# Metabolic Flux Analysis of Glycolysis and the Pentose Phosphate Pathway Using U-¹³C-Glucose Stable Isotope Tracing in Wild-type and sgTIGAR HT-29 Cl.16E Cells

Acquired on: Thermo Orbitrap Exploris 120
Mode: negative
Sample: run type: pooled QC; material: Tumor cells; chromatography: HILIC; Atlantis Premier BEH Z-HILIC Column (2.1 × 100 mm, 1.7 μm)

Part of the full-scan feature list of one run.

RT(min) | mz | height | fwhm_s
4.48 | 1020.950 | 2.2e5 | 4
4.48 | 443.141 | 4.6e5 | 4
4.49 | 112.052 | 6.3e5 | 14
4.49 | 134.047 | 3.6e5 | 8
4.49 | 113.024 | 2.5e5 | 5
4.49 | 243.049 | 2.2e5 | 3
4.50 | 187.098 | 2.5e5 | 3
4.50 | 281.088 | 2.0e5 | 4
4.50 | 730.049 | 4.1e5 | 2
4.50 | 506.136 | 2.7e5 | 4
4.51 | 119.017 | 1.3e6 | 3
4.51 | 484.040 | 1.2e6 | 2
4.51 | 566.043 | 1.1e6 | 2
4.51 | 648.046 | 8.5e5 | 2
4.51 | 672.008 | 4.8e5 | 1
4.51 | 754.011 | 4.8e5 | 2
4.51 | 836.014 | 3.3e5 | 1
4.51 | 590.004 | 2.5e5 | 2
4.51 | 918.017 | 2.5e5 | 1
4.51 | 302.065 | 2.4e5 | 2
4.51 | 235.974 | 1.9e5 | 5
4.51 | 402.037 | 1.8e6 | 2
4.51 | 320.034 | 1.6e6 | 4
4.51 | 238.031 | 9.4e5 | 4
4.51 | 769.022 | 3.9e5 | 2
4.51 | 851.024 | 2.6e5 | 1
4.51 | 155.065 | 2.5e5 | 1
4.51 | 745.060 | 2.4e5 | 3
4.51 | 524.033 | 1.9e5 | 2
4.52 | 221.031 | 1.7e6 | 4
4.52 | 196.994 | 1.0e6 | 1
4.52 | 172.958 | 6.0e5 | 1
4.52 | 663.057 | 5.3e5 | 4
4.52 | 154.947 | 1.5e6 | 1
4.52 | 261.053 | 1.1e6 | 2
4.52 | 259.091 | 1.1e6 | 4
4.52 | 177.040 | 7.2e5 | 1
4.52 | 581.054 | 6.9e5 | 3
4.52 | 687.018 | 3.4e5 | 4
4.52 | 702.029 | 3.1e5 | 3
4.52 | 85.029 | 2.9e5 | 7
4.52 | 866.036 | 2.0e5 | 4
4.52 | 112.986 | 2.0e5 | 25
4.52 | 164.039 | 1.4e6 | 5
4.52 | 417.048 | 1.0e6 | 3
4.52 | 499.051 | 8.8e5 | 3
4.52 | 249.016 | 6.2e5 | 11
4.52 | 128.035 | 4.2e5 | 7
4.52 | 760.071 | 2.8e5 | 3
4.52 | 605.015 | 2.0e5 | 4
4.53 | 341.109 | 7.2e5 | 6
4.53 | 295.102 | 6.2e5 | 3
4.53 | 596.065 | 6.1e5 | 2
4.53 | 292.065 | 6.1e5 | 2
4.53 | 432.059 | 5.9e5 | 2
4.53 | 75.009 | 4.8e5 | 4
4.53 | 253.042 | 4.6e5 | 3
4.53 | 85.004 | 4.1e5 | 14
4.53 | 611.076 | 3.2e5 | 2
4.53 | 72.009 | 3.2e5 | 4
4.53 | 881.046 | 2.3e5 | 2
4.53 | 775.082 | 2.3e5 | 2
4.53 | 75.022 | 2.0e5 | 3
4.53 | 447.070 | 2.0e5 | 2
4.53 | 416.141 | 2.0e5 | 3
4.53 | 197.994 | 1.9e5 | 3
4.53 | 172.958 | 1.6e6 | 2
4.53 | 89.024 | 1.1e6 | 5
4.53 | 335.045 | 1.1e6 | 2
4.53 | 177.040 | 9.7e5 | 2
4.53 | 135.030 | 9.4e5 | 2
4.53 | 178.984 | 8.8e5 | 3
4.53 | 514.062 | 5.7e5 | 2
4.53 | 678.068 | 5.6e5 | 3
4.53 | 693.079 | 4.8e5 | 2
4.53 | 342.057 | 4.4e5 | 2
4.53 | 157.031 | 3.8e5 | 2
4.53 | 350.056 | 3.7e5 | 2
4.53 | 799.044 | 3.2e5 | 2
4.53 | 124.007 | 3.0e5 | 4
4.53 | 717.040 | 2.9e5 | 2
4.53 | 529.073 | 2.7e5 | 2
4.53 | 236.065 | 2.1e5 | 5
4.54 | 127.051 | 7.6e5 | 1
4.54 | 152.996 | 6.0e5 | 2
4.54 | 93.046 | 5.0e5 | 4
4.54 | 161.046 | 4.5e5 | 5
4.54 | 784.032 | 4.1e5 | 2
4.54 | 110.072 | 2.8e5 | 4
4.54 | 131.983 | 2.1e5 | 4
4.54 | 173.957 | 1.9e5 | 2
4.54 | 216.036 | 1.9e5 | 3
4.54 | 280.029 | 8.4e5 | 5
4.54 | 129.019 | 3.3e5 | 4
4.54 | 136.052 | 3.2e5 | 5
4.54 | 232.925 | 2.9e5 | 3
4.54 | 460.167 | 2.6e5 | 3
4.54 | 327.046 | 2.5e5 | 2
4.54 | 330.021 | 2.1e5 | 3
4.54 | 256.961 | 2.1e5 | 2
4.55 | 211.001 | 1.1e6 | 2
4.55 | 185.054 | 9.5e5 | 2
4.55 | 179.056 | 6.9e5 | 5
4.55 | 137.036 | 6.3e5 | 2
4.55 | 404.105 | 5.9e5 | 4
4.55 | 101.024 | 3.0e5 | 4
4.55 | 293.004 | 2.2e5 | 2
4.55 | 149.046 | 1.9e5 | 3
4.55 | 128.035 | 7.2e5 | 1
4.55 | 134.047 | 3.7e5 | 6
4.55 | 83.025 | 3.2e5 | 9
4.55 | 173.018 | 2.2e5 | 3
4.55 | 431.064 | 2.0e5 | 3
4.56 | 71.014 | 2.8e5 | 4
4.56 | 334.050 | 1.9e5 | 2
4.56 | 170.043 | 9.9e5 | 3
4.56 | 130.087 | 4.5e5 | 2
4.56 | 256.092 | 4.0e5 | 2
4.56 | 269.088 | 3.4e5 | 2
4.56 | 298.130 | 2.4e5 | 6
4.56 | 240.043 | 2.0e5 | 5
4.56 | 428.215 | 1.9e5 | 2
4.57 | 286.102 | 1.2e6 | 3
4.57 | 119.017 | 6.2e5 | 3
4.57 | 487.178 | 3.2e5 | 3
4.57 | 332.084 | 2.5e5 | 2
4.57 | 672.007 | 2.3e5 | 5
4.57 | 128.035 | 1.3e6 | 1
4.57 | 109.041 | 8.2e5 | 3
4.57 | 146.065 | 1.1e6 | 3
4.57 | 322.113 | 7.6e5 | 3
4.57 | 249.047 | 2.7e5 | 3
4.57 | 154.065 | 2.1e5 | 4
4.58 | 413.053 | 5.4e5 | 3
4.58 | 167.044 | 4.7e5 | 3
4.58 | 137.036 | 4.3e5 | 2
4.58 | 306.026 | 2.8e5 | 8
4.58 | 637.080 | 2.0e5 | 4
4.58 | 391.071 | 2.8e5 | 3
4.58 | 309.068 | 2.5e5 | 3
4.58 | 495.056 | 2.4e5 | 4
4.58 | 577.059 | 2.3e5 | 3
4.58 | 331.050 | 2.3e5 | 3
4.59 | 555.077 | 2.8e5 | 3
4.59 | 473.074 | 3.1e5 | 3
4.60 | 719.084 | 1.8e5 | 3
4.60 | 168.989 | 6.2e5 | 8
4.61 | 551.032 | 8.4e5 | 6
4.61 | 130.087 | 4.1e5 | 2
4.61 | 469.029 | 1.1e6 | 6
4.61 | 715.038 | 2.1e5 | 5
4.61 | 633.035 | 6.3e5 | 5
4.62 | 509.022 | 2.8e5 | 5
4.62 | 427.019 | 2.5e5 | 5
4.62 | 345.016 | 2.9e5 | 5
4.62 | 821.003 | 2.7e5 | 5
4.62 | 590.968 | 1.8e5 | 5
4.63 | 656.997 | 6.3e5 | 5
4.63 | 143.991 | 5.8e5 | 2
4.63 | 739.000 | 4.4e5 | 5
4.63 | 492.990 | 3.4e5 | 5
4.63 | 672.971 | 2.3e5 | 4
4.63 | 574.994 | 5.4e5 | 5
4.64 | 410.987 | 4.5e5 | 5
4.64 | 194.906 | 2.6e5 | 4
4.64 | 116.929 | 7.9e5 | 6
4.64 | 116.973 | 3.3e5 | 3
4.65 | 158.939 | 2.6e5 | 11
4.66 | 142.020 | 8.5e5 | 3
4.66 | 168.989 | 6.8e5 | 6
4.66 | 322.113 | 3.0e5 | 2
4.66 | 378.152 | 2.1e5 | 2
4.66 | 481.008 | 5.4e5 | 3
4.66 | 399.005 | 4.8e5 | 3
4.66 | 563.011 | 4.3e5 | 3
4.66 | 645.014 | 3.2e5 | 2
4.66 | 87.009 | 2.6e5 | 2
4.66 | 750.093 | 2.3e5 | 2
4.66 | 832.097 | 2.3e5 | 2
4.66 | 201.088 | 1.9e5 | 2
4.67 | 88.040 | 1.2e6 | 2
4.67 | 171.006 | 8.8e5 | 1
4.67 | 331.114 | 5.2e5 | 3
4.67 | 176.044 | 4.4e5 | 4
4.67 | 136.052 | 4.1e5 | 4
4.67 | 644.129 | 3.6e5 | 3
4.67 | 137.036 | 8.5e5 | 3
4.67 | 93.046 | 7.1e5 | 3
4.67 | 75.009 | 5.6e5 | 2
4.67 | 562.126 | 5.6e5 | 3
4.67 | 177.040 | 5.4e5 | 4
4.67 | 234.999 | 4.6e5 | 4
4.67 | 428.215 | 4.4e5 | 4
4.67 | 110.072 | 3.5e5 | 3
4.67 | 175.072 | 3.4e5 | 2
4.67 | 197.022 | 2.6e5 | 3
4.67 | 259.013 | 2.4e5 | 4
4.67 | 286.102 | 2.1e5 | 2
4.67 | 901.232 | 1.9e5 | 2
4.67 | 317.002 | 1.9e5 | 3
